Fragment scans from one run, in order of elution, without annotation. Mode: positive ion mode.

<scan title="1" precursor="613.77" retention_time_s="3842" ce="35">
<mz>247.92 253.60 325.33 352.91 397.36 578.44 586.59 593.13 595.16</mz>
<intensity>31.4 39.8 10.8 59.4 29.2 23.1 100.0 34.4 77.9</intensity>
</scan>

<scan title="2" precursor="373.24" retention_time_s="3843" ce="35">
<mz>143.09 182.97 254.37 261.67 271.03 279.26 281.37 287.96 297.41 300.30 313.09 324.03 329.22 337.19 354.23 355.27 359.44 372.85</mz>
<intensity>5.0 5.2 8.1 12.5 8.6 18.4 10.8 7.0 5.1 15.3 16.0 9.2 9.7 18.1 9.8 100.0 5.6 12.8</intensity>
</scan>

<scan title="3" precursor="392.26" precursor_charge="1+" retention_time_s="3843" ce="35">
<mz>139.00 148.95 167.15 171.29 188.87 199.16 260.85 262.23 278.63 279.43 280.05 291.30 304.09 325.08 343.28 357.09 360.83 370.50</mz>
<intensity>9.8 100.0 8.0 13.4 8.9 13.9 19.8 10.4 12.6 8.9 7.7 12.2 8.2 8.7 12.5 22.1 23.2 8.2</intensity>
</scan>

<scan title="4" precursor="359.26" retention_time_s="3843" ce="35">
<mz>137.09 143.02 187.13 228.23 239.11 251.38 253.34 254.37 255.21 265.39 279.04 296.26 313.32 318.03 328.27 334.14 341.35 342.15</mz>
<intensity>6.1 2.9 5.4 3.0 2.6 6.5 6.3 5.3 2.2 4.8 3.9 2.4 2.7 5.7 4.2 3.7 100.0 5.2</intensity>
</scan>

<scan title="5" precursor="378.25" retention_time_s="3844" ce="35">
<mz>119.11 139.05 145.05 155.14 163.18 165.01 179.15 183.19 217.33 231.28 278.26 293.48 342.71 343.36 359.50 360.14 360.94 369.22</mz>
<intensity>14.3 34.8 32.1 32.4 26.9 23.7 22.0 20.3 13.6 19.8 13.0 19.1 49.6 24.4 31.0 53.8 100.0 27.7</intensity>
</scan>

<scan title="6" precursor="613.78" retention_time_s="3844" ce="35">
<mz>252.16 255.29 566.82 595.07 596.40</mz>
<intensity>16.5 45.2 53.9 100.0 30.0</intensity>
</scan>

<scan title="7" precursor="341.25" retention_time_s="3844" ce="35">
<mz>130.86 135.13 169.10 189.17 213.66 217.27 241.13 247.19 253.18 266.08 267.30 271.11 281.21 287.27 299.49 305.33 323.32 341.49</mz>
<intensity>2.2 1.8 2.3 2.7 3.8 2.1 1.8 7.3 3.5 2.2 1.9 1.7 1.9 1.7 1.7 7.0 100.0 4.3</intensity>
</scan>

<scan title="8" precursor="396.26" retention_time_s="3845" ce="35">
<mz>126.84 139.49 169.08 194.74 205.44 214.23 226.94 286.48 323.47 347.14 352.79 355.61 359.73 366.26 377.55 378.31 395.95</mz>
<intensity>8.9 6.6 35.5 13.1 16.4 29.5 12.8 14.3 13.9 16.1 32.6 25.2 18.0 23.9 46.3 100.0 31.7</intensity>
</scan>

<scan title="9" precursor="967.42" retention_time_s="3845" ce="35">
<mz>893.65 967.17</mz>
<intensity>75.0 100.0</intensity>
</scan>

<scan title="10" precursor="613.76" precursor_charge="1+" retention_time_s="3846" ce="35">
<mz>223.22 346.45 349.41 351.48 425.19 455.00 553.14 577.08 595.08 596.01</mz>
<intensity>26.6 4.9 28.9 13.9 9.4 45.5 65.1 23.3 100.0 64.5</intensity>
</scan>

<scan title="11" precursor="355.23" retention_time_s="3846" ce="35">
<mz>121.18 161.15 178.92 185.38 210.23 229.27 231.36 239.21 241.38 243.18 256.32 261.30 269.38 283.11 301.40 313.90 319.32 337.35</mz>
<intensity>8.3 4.3 3.4 4.6 5.2 4.8 10.9 5.1 8.9 3.3 3.6 4.4 3.6 4.4 6.0 100.0 15.6 93.1</intensity>
</scan>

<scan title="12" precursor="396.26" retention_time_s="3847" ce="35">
<mz>161.05 183.11 280.11 306.06 318.99 377.26 378.27 379.35</mz>
<intensity>12.4 37.0 21.5 12.1 11.1 8.1 100.0 83.5</intensity>
</scan>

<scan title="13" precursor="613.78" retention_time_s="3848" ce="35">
<mz>182.22 286.35 415.32 500.16 557.02 570.84 578.27 595.71 596.38</mz>
<intensity>12.9 25.9 48.6 63.6 17.4 48.8 42.2 100.0 25.2</intensity>
</scan>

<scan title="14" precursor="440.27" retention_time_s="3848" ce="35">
<mz>193.18 197.11 290.42 294.28 327.06 350.36 362.32 387.34 395.29 396.34 398.28 399.19 405.25 409.14 409.95 422.14 425.48 436.99</mz>
<intensity>13.8 28.0 23.4 12.0 13.1 16.9 9.1 46.9 21.4 9.9 12.7 11.1 100.0 8.4 17.6 50.3 18.8 36.2</intensity>
</scan>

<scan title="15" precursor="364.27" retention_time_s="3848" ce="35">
<mz>122.98 131.04 169.02 171.26 182.90 186.72 219.17 227.20 300.57 311.50 315.14 318.38 328.02 328.85 346.49 347.27 364.50</mz>
<intensity>17.2 33.4 8.7 46.1 28.2 16.8 11.1 39.5 8.6 22.7 18.4 28.6 64.1 26.9 100.0 12.2 12.3</intensity>
</scan>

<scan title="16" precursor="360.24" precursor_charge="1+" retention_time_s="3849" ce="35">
<mz>138.95 140.85 146.85 177.08 180.83 206.93 223.14 249.54 251.11 252.00 253.09 266.17 293.32 323.89 324.94 339.80 342.34 343.06</mz>
<intensity>22.6 9.2 18.8 53.0 19.3 17.8 23.8 82.6 11.7 34.7 59.4 12.6 84.5 14.5 14.9 36.6 83.6 100.0</intensity>
</scan>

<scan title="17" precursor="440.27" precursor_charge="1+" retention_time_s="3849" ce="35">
<mz>135.13 137.08 147.08 149.08 165.17 221.12 256.18 276.95 281.39 311.25 313.17 357.38 369.10 381.05 405.18 421.14 422.19 422.99</mz>
<intensity>17.9 10.6 30.2 19.6 21.7 7.8 21.6 7.8 9.2 11.3 13.9 12.7 14.5 9.2 7.8 9.7 100.0 46.9</intensity>
</scan>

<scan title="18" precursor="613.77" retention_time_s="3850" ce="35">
<mz>194.06 383.32 403.99 535.13 557.13 595.42 596.19</mz>
<intensity>30.9 38.8 52.1 21.5 38.3 30.8 100.0</intensity>
</scan>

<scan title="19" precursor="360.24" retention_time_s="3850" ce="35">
<mz>155.06 163.19 181.04 241.19 249.28 251.13 252.22 271.28 289.37 307.31 309.76 311.11 324.68 325.41 329.20 341.28 342.12 342.96</mz>
<intensity>18.4 14.7 13.8 16.7 26.4 23.0 13.8 35.1 28.4 19.9 16.1 31.0 92.3 14.9 33.0 36.9 100.0 68.6</intensity>
</scan>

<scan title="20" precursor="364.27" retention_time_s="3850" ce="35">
<mz>119.03 133.20 144.79 153.06 154.73 156.85 236.01 237.22 290.11 294.17 311.21 313.00 323.05 328.14 329.25 333.09 346.56 347.31</mz>
<intensity>11.6 18.0 3.1 8.4 7.6 2.7 12.1 5.9 9.5 8.8 15.5 3.5 18.4 3.1 45.2 8.4 100.0 26.5</intensity>
</scan>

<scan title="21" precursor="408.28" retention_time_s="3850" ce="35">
<mz>130.91 133.15 143.17 183.22 199.07 214.78 217.17 247.28 267.24 278.24 279.29 341.52 342.55 354.26 355.18 372.86 390.13 391.14</mz>
<intensity>13.9 21.5 9.9 30.5 27.1 14.3 23.4 35.0 15.2 9.9 15.6 29.1 13.0 18.1 28.9 23.9 100.0 80.1</intensity>
</scan>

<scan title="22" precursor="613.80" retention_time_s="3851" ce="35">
<mz>285.89 340.34 362.44 446.76 554.39 595.40 596.36</mz>
<intensity>23.9 12.0 13.5 8.6 11.7 100.0 7.2</intensity>
</scan>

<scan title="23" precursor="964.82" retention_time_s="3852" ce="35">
<mz>946.22 947.87</mz>
<intensity>99.8 100.0</intensity>
</scan>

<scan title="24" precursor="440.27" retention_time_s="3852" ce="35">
<mz>190.98 239.18 277.51 295.26 299.32 308.22 333.37 339.55 351.23 360.76 365.51 380.35 386.95 405.12 416.23 421.74 431.15 440.65</mz>
<intensity>51.4 52.1 50.1 64.7 56.9 100.0 62.4 63.7 50.4 53.9 65.8 57.9 82.9 63.8 44.8 78.4 75.8 61.3</intensity>
</scan>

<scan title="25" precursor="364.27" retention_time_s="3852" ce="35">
<mz>112.73 115.09 127.05 200.83 213.30 233.27 255.35 276.24 318.18 328.37 329.16 332.69 344.47 346.24</mz>
<intensity>25.2 27.4 72.9 20.5 23.4 15.2 39.2 100.0 39.8 90.6 23.5 71.3 8.7 22.3</intensity>
</scan>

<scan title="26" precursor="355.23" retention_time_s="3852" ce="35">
<mz>159.39 169.08 175.15 207.25 211.00 218.27 221.13 225.29 228.57 281.17 295.29 297.16 298.16 309.42 313.78 319.37 331.69 337.25</mz>
<intensity>3.2 3.1 2.2 1.6 2.2 1.2 2.0 3.3 1.6 5.8 1.8 1.5 5.1 7.6 47.1 5.5 1.4 100.0</intensity>
</scan>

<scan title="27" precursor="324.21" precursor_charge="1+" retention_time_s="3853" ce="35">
<mz>212.16 268.19</mz>
<intensity>1.8 100.0</intensity>
</scan>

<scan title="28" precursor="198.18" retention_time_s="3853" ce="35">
<mz>69.11 71.88 82.99 93.07 97.05 100.08 106.94 121.20 124.20 126.13 135.27 142.24 163.28 180.20</mz>
<intensity>17.0 18.9 41.9 24.9 76.4 10.3 16.9 36.1 41.1 20.2 42.4 13.9 58.1 100.0</intensity>
</scan>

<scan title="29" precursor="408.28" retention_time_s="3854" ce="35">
<mz>135.22 165.13 206.94 237.57 249.12 271.17 326.84 348.38 355.01 359.28 362.28 372.04 373.32 377.06 378.40 389.77 390.59 391.46</mz>
<intensity>31.5 21.4 13.9 25.8 13.8 15.2 16.6 48.9 46.5 13.8 15.8 100.0 21.0 20.4 46.6 88.7 94.0 21.8</intensity>
</scan>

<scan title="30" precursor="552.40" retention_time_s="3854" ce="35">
<mz>165.00 205.08 220.47 360.02 370.94 475.36 488.55 490.81 492.51 511.61 517.79 524.78 535.31</mz>
<intensity>27.9 22.3 22.6 36.7 62.5 24.2 68.9 25.6 25.3 14.8 44.3 34.3 100.0</intensity>
</scan>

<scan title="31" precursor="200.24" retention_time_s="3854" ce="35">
<mz>71.00 85.07 99.17 108.30 111.19 159.04 182.14 199.95</mz>
<intensity>14.3 41.0 5.0 3.3 5.5 100.0 8.0 6.5</intensity>
</scan>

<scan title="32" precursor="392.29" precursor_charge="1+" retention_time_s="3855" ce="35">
<mz>130.93 137.26 148.73 149.96 167.68 221.19 241.14 259.31 261.64 273.44 279.11 280.11 319.95 325.13 343.21 356.28 375.31 387.96</mz>
<intensity>14.0 11.8 15.8 38.4 10.9 20.7 13.5 11.4 17.9 16.3 27.6 100.0 11.7 23.8 67.0 21.0 13.3 16.2</intensity>
</scan>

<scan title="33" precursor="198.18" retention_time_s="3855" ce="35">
<mz>68.94 71.96 78.86 80.95 82.98 85.87 92.99 94.94 96.91 99.99 106.94 114.06 121.11 124.98 128.20 156.80 163.21 180.12</mz>
<intensity>32.3 20.7 21.3 34.2 78.6 15.7 28.6 42.5 100.0 19.3 35.7 30.5 16.2 31.8 29.7 40.2 20.3 29.6</intensity>
</scan>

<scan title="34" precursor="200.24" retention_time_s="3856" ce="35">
<mz>70.88 77.06 84.95 98.91 107.94 126.93 136.11 154.04 158.97 164.13 164.92 176.57 182.16</mz>
<intensity>33.3 3.6 38.4 2.2 5.3 2.0 3.1 3.3 100.0 4.1 2.5 1.7 6.6</intensity>
</scan>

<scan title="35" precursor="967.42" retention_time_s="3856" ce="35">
<mz>794.96 908.78 910.94 955.18</mz>
<intensity>12.4 52.3 85.1 100.0</intensity>
</scan>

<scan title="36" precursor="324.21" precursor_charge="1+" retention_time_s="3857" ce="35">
<mz>212.19 268.15</mz>
<intensity>1.7 100.0</intensity>
</scan>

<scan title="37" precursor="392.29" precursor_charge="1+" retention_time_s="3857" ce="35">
<mz>127.05 148.93 150.11 155.07 167.07 183.03 260.90 272.13 273.35 280.10 283.39 299.19 317.34 343.50 348.08 356.79 357.69 374.95</mz>
<intensity>30.7 83.3 26.1 51.5 35.5 37.2 18.4 23.7 39.0 80.5 29.5 30.2 30.2 21.1 43.1 69.5 20.6 100.0</intensity>
</scan>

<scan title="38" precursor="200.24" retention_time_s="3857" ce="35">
<mz>70.98 84.93 97.66 108.11 138.91 159.05 181.00 182.23 183.24</mz>
<intensity>87.7 33.9 17.5 15.3 4.8 100.0 6.7 17.8 8.4</intensity>
</scan>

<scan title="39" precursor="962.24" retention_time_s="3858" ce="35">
<mz>434.88</mz>
<intensity>100.0</intensity>
</scan>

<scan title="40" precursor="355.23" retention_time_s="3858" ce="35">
<mz>151.14 187.33 189.39 207.21 209.11 224.73 239.23 255.24 265.51 279.51 291.34 295.43 297.40 313.83 319.26 327.26 331.66 337.22</mz>
<intensity>1.6 2.3 1.5 1.6 1.6 1.6 1.8 1.4 1.3 1.6 3.0 3.7 4.0 58.8 12.3 4.1 4.3 100.0</intensity>
</scan>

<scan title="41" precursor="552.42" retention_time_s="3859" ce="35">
<mz>315.34 324.88 343.09 473.51 507.25 531.35 534.16</mz>
<intensity>56.2 60.2 100.0 85.4 41.0 24.1 64.2</intensity>
</scan>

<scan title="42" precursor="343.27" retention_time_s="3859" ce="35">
<mz>133.10 138.72 201.29 233.13 248.51 273.26 283.06 290.32 307.17 308.28 309.26 313.66 315.30 320.17 325.28 326.06 342.96</mz>
<intensity>2.4 1.1 1.1 1.8 1.5 2.4 2.0 3.0 7.2 2.3 1.0 3.3 1.5 1.3 100.0 2.0 2.4</intensity>
</scan>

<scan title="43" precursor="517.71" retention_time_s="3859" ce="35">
<mz>183.07 185.37 278.97 306.42 327.51 357.15 364.12 404.30 429.25 453.99 457.43 460.62 473.00 479.55 480.29 499.27 500.15 509.02</mz>
<intensity>31.3 9.7 14.2 21.8 12.5 10.0 44.6 9.3 31.0 23.3 34.3 6.4 12.8 7.8 27.8 100.0 17.0 7.5</intensity>
</scan>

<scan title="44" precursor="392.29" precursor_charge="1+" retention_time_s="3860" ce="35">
<mz>149.06 149.87 153.14 155.15 158.21 166.96 169.24 183.20 215.20 222.40 246.17 279.89 320.30 343.30 357.05 374.47</mz>
<intensity>72.9 53.5 15.3 25.9 7.8 41.0 18.6 100.0 25.8 60.9 17.8 38.9 61.0 32.4 51.9 18.3</intensity>
</scan>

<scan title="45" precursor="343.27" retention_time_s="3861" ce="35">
<mz>156.91 193.11 234.89 269.15 273.12 279.26 297.52 301.23 307.59 325.24 326.05 327.67</mz>
<intensity>1.0 5.0 2.3 7.5 2.5 3.3 4.5 2.6 2.4 100.0 4.5 1.0</intensity>
</scan>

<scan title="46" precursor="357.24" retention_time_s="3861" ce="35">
<mz>175.13 205.30 224.99 245.28 258.94 263.18 289.88 297.24 303.37 308.53 315.98 321.23 329.29 336.86 339.33</mz>
<intensity>1.8 1.5 1.1 2.4 1.8 2.9 1.2 1.6 1.7 2.8 3.3 15.4 1.1 3.7 100.0</intensity>
</scan>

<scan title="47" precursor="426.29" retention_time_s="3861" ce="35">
<mz>156.93 185.08 268.24 271.65 280.91 283.14 288.20 292.14 339.29 356.22 380.38 385.30 391.15 395.23 397.31 403.88 408.32 409.37</mz>
<intensity>26.1 24.1 30.7 17.9 14.7 24.3 16.7 17.9 16.5 28.2 40.8 45.4 23.4 33.0 19.7 29.4 100.0 75.4</intensity>
</scan>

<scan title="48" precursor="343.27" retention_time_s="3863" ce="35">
<mz>122.78 163.04 171.06 179.02 185.14 211.34 235.20 240.34 254.94 294.11 307.50 325.31 326.26</mz>
<intensity>2.5 1.4 1.2 1.2 1.4 1.9 1.2 2.2 2.2 1.4 1.6 100.0 1.2</intensity>
</scan>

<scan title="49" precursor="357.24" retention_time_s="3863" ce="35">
<mz>139.22 181.17 185.03 189.12 215.01 245.20 255.34 257.30 269.27 295.58 299.30 316.11 321.37 339.28</mz>
<intensity>1.2 1.1 1.2 1.0 1.6 2.7 1.0 2.3 2.1 1.8 1.2 4.0 4.0 100.0</intensity>
</scan>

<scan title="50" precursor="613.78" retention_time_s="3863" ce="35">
<mz>254.48 288.03 301.17 322.28 337.17 521.01 539.12 553.50 572.79 595.70</mz>
<intensity>40.7 44.3 19.2 21.5 14.4 20.8 19.2 24.5 20.5 100.0</intensity>
</scan>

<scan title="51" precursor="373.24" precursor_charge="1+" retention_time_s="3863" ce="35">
<mz>160.99 243.44 255.38 265.09 277.26 279.33 310.89 315.16 320.18 322.99 327.01 332.05 337.41 338.34 342.28 353.13 354.23 355.32</mz>
<intensity>10.5 36.6 19.0 20.8 14.8 14.9 17.2 14.6 25.0 14.6 15.6 21.9 41.2 14.9 18.5 8.8 8.8 100.0</intensity>
</scan>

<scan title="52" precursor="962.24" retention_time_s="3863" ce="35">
<mz>699.48 876.68 905.33 946.98 962.35</mz>
<intensity>19.4 71.8 37.3 100.0 21.2</intensity>
</scan>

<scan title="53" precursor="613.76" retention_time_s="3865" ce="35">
<mz>275.03 277.34 278.28 368.27 425.04 455.16 469.04 497.27 501.36 511.38 525.66 553.47 564.05 567.06 573.60 591.93 596.05 610.97</mz>
<intensity>34.4 16.0 20.1 38.6 19.0 43.5 19.0 56.2 83.1 46.3 38.0 37.9 48.8 67.6 21.2 100.0 99.7 14.8</intensity>
</scan>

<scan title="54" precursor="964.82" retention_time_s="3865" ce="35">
<mz>433.89 745.85 958.70</mz>
<intensity>19.6 25.7 100.0</intensity>
</scan>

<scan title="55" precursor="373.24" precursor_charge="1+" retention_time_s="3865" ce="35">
<mz>172.94 195.14 199.20 207.82 211.01 241.99 255.24 279.28 281.18 297.96 314.11 327.44 329.20 336.33 338.18 354.44 355.36 358.25</mz>
<intensity>10.9 27.4 29.2 9.7 18.3 44.9 12.2 43.9 16.5 19.9 16.7 9.9 10.3 30.2 16.7 22.4 100.0 16.2</intensity>
</scan>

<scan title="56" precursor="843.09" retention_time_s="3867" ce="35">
<mz>402.96 826.18</mz>
<intensity>100.0 47.4</intensity>
</scan>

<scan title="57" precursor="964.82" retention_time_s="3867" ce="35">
<mz>275.06 815.96 941.14 946.19</mz>
<intensity>43.8 21.6 100.0 17.7</intensity>
</scan>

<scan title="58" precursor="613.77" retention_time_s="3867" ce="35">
<mz>167.49 280.22</mz>
<intensity>71.1 100.0</intensity>
</scan>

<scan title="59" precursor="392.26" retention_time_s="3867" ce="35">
<mz>113.40 148.99 150.00 166.92 174.90 193.05 233.05 268.66 279.97 299.03 331.24 332.18 342.99 351.25 361.14 371.68 374.35 375.11</mz>
<intensity>18.4 100.0 17.8 54.2 17.6 20.2 24.4 29.3 60.4 17.3 17.6 27.5 50.0 15.8 42.9 20.0 23.4 55.7</intensity>
</scan>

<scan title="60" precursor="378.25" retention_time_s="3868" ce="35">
<mz>127.13 153.00 159.20 166.73 169.07 175.29 225.12 231.18 244.97 291.15 297.28 316.53 319.16 329.32 342.90 360.07 360.89 361.62</mz>
<intensity>28.7 22.1 25.6 22.0 60.9 25.6 44.3 27.4 41.0 29.2 32.0 26.5 24.2 34.0 100.0 87.3 58.4 47.7</intensity>
</scan>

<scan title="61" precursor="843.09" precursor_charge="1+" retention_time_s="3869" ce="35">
<mz>698.83</mz>
<intensity>100.0</intensity>
</scan>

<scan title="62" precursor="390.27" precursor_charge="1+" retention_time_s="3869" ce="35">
<mz>102.31 140.93 148.84 161.15 183.12 187.26 229.07 255.39 299.31 327.12 341.25 354.26 355.22 359.20 371.54 372.69 373.46 374.81</mz>
<intensity>4.7 5.4 4.0 4.2 5.5 4.0 4.0 10.4 8.9 12.3 100.0 6.2 84.2 30.9 6.8 94.1 5.7 5.7</intensity>
</scan>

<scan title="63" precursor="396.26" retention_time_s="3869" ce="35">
<mz>147.09 174.25 241.49 302.26 305.20 313.19 325.22 347.05 352.05 378.34 379.62</mz>
<intensity>7.9 53.2 3.8 8.1 6.7 6.7 5.2 20.0 6.6 100.0 12.8</intensity>
</scan>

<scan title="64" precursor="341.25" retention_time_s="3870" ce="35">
<mz>120.88 131.17 158.97 161.20 171.05 181.01 185.35 194.83 231.05 237.33 247.27 263.35 279.34 305.28 308.77 323.25 332.18 341.30</mz>
<intensity>2.9 3.7 3.6 1.7 1.9 2.0 2.2 4.8 1.2 1.5 4.9 5.2 6.3 3.1 2.8 100.0 9.7 1.5</intensity>
</scan>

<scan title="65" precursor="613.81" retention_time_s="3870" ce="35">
<mz>252.23 275.02 353.20 381.21 515.11 578.14 591.74 604.71</mz>
<intensity>33.5 28.6 18.9 61.5 51.1 21.0 100.0 46.8</intensity>
</scan>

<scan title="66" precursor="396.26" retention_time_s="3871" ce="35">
<mz>131.09 135.02 138.67 146.70 158.99 175.22 226.18 237.01 268.12 312.75 333.72 351.37 355.40 378.36 379.41</mz>
<intensity>5.1 14.3 4.3 13.7 14.4 15.5 10.2 3.2 2.9 10.0 9.4 8.6 4.0 100.0 21.4</intensity>
</scan>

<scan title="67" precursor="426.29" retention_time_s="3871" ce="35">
<mz>153.04 171.15 210.15 225.34 366.89 377.31 385.00 394.61 408.16</mz>
<intensity>5.3 5.3 13.8 6.6 14.3 43.3 5.3 21.4 100.0</intensity>
</scan>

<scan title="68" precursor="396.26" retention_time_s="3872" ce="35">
<mz>358.31 360.66 378.31</mz>
<intensity>44.3 8.0 100.0</intensity>
</scan>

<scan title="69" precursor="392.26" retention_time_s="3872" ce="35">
<mz>124.53 137.33 148.94 150.00 155.13 168.08 213.07 228.82 262.09 278.10 279.40 306.17 336.50 342.34 343.31 374.33 375.08 380.58</mz>
<intensity>44.3 28.1 100.0 23.4 21.9 23.7 50.9 19.6 48.3 25.1 36.2 19.3 37.2 42.9 75.8 44.5 21.5 33.2</intensity>
</scan>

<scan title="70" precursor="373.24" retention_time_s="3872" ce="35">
<mz>147.03 228.64 279.31 289.10 313.20 326.91 331.16 342.07 355.08 355.91</mz>
<intensity>13.9 10.2 27.0 28.8 12.4 19.0 41.5 21.9 100.0 59.3</intensity>
</scan>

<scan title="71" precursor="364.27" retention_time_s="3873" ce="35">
<mz>143.00 157.10 183.24 195.15 213.96 218.15 219.35 259.38 277.15 293.01 297.23 320.58 329.30 333.00 337.34 346.32 347.34 350.69</mz>
<intensity>7.1 12.1 16.1 16.9 6.5 6.2 11.7 7.5 13.4 7.9 11.1 12.1 16.2 25.3 12.9 100.0 19.2 30.2</intensity>
</scan>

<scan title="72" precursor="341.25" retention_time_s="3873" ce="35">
<mz>141.17 175.13 191.41 197.16 201.21 209.02 211.26 227.31 239.35 245.32 249.42 259.08 281.46 298.22 301.05 305.22 313.55 323.33</mz>
<intensity>2.1 7.9 4.3 1.8 2.1 2.4 7.7 6.4 1.8 3.6 3.4 2.0 6.7 6.7 2.2 5.3 3.8 100.0</intensity>
</scan>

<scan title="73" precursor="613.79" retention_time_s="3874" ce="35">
<mz>253.10 509.37 515.12 546.22</mz>
<intensity>18.8 39.6 100.0 10.6</intensity>
</scan>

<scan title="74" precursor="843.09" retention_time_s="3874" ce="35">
<mz>291.29 468.49 506.86 827.37</mz>
<intensity>29.7 49.5 100.0 31.3</intensity>
</scan>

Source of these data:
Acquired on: LTQ-FT (Thermo Fisher Scientific)
Run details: blank injection
Study: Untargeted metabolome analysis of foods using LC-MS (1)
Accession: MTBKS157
